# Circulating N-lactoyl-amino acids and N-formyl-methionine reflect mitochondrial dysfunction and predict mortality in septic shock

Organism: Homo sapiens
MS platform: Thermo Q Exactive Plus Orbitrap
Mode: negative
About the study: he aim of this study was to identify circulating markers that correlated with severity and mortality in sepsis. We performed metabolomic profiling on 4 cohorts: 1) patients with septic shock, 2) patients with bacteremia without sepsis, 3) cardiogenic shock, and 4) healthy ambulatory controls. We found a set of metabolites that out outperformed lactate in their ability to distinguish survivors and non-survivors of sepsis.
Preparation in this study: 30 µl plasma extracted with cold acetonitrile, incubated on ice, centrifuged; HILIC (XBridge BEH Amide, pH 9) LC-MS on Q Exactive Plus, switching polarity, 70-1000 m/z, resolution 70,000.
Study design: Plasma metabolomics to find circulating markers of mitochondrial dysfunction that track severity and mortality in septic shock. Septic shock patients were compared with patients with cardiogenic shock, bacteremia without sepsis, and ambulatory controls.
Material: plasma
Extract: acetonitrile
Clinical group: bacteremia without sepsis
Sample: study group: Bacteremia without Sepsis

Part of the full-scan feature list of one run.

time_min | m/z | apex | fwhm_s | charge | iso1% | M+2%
5.81 | 914.987 | 3.1e5 | 5 | - | - | -
5.81 | 223.130 | 3.0e5 | 8 | - | - | -
5.81 | 739.502 | 3.0e5 | 13 | - | - | -
5.81 | 850.023 | 3.0e5 | 14 | - | - | -
5.81 | 944.006 | 2.9e5 | 8 | - | - | -
5.81 | 171.028 | 2.8e5 | 32 | - | - | -
5.81 | 780.503 | 2.5e5 | 11 | - | - | -
5.81 | 895.018 | 2.4e5 | 6 | - | - | -
5.81 | 616.996 | 2.4e5 | 16 | - | - | -
5.81 | 387.279 | 2.2e5 | 6 | - | - | -
5.81 | 891.025 | 2.2e5 | 6 | - | - | -
5.81 | 717.965 | 2.1e5 | 6 | - | - | -
5.81 | 903.507 | 1.9e5 | 10 | - | - | -
5.81 | 280.979 | 1.7e5 | 28 | - | - | -
5.81 | 88.563 | 1.1e5 | 14 | - | - | -
5.83 | 116.972 | 7.4e5 | 33 | - | - | -
5.83 | 832.983 | 5.1e5 | 16 | - | - | -
5.83 | 305.000 | 5.0e5 | 17 | - | - | -
5.83 | 727.019 | 4.3e5 | 13 | 2 | 50 | -
5.83 | 873.984 | 3.4e5 | 13 | - | - | -
5.83 | 862.003 | 3.2e5 | 15 | - | - | -
5.83 | 468.985 | 2.2e5 | 10 | - | - | -
5.83 | 691.194 | 1.9e5 | 8 | - | - | -
5.85 | 822.006 | 5.5e5 | 17 | - | - | -
5.85 | 341.109 | 5.4e5 | 5 | - | - | -
5.85 | 768.020 | 5.1e5 | 10 | - | - | -
5.85 | 223.005 | 4.3e5 | 15 | - | - | -
5.85 | 140.009 | 2.5e5 | 13 | - | - | -
5.85 | 304.963 | 2.2e5 | 20 | - | - | -
5.85 | 967.966 | 1.7e5 | 15 | - | - | -
5.85 | 70.451 | 1.5e5 | 15 | - | - | -
5.85 | 99.020 | 1.4e5 | 19 | - | - | -
5.85 | 125.993 | 1.3e5 | 13 | - | - | -
5.87 | 616.497 | 4.3e5 | 17 | - | - | -
5.87 | 362.981 | 1.8e5 | 22 | - | - | -
5.89 | 801.086 | 5.3e5 | 5 | - | - | -
5.89 | 140.107 | 5.2e5 | 11 | - | - | -
5.89 | 661.041 | 4.0e5 | 5 | - | - | -
5.89 | 141.062 | 2.5e5 | 24 | - | - | -
5.89 | 140.984 | 2.2e5 | 18 | - | - | -
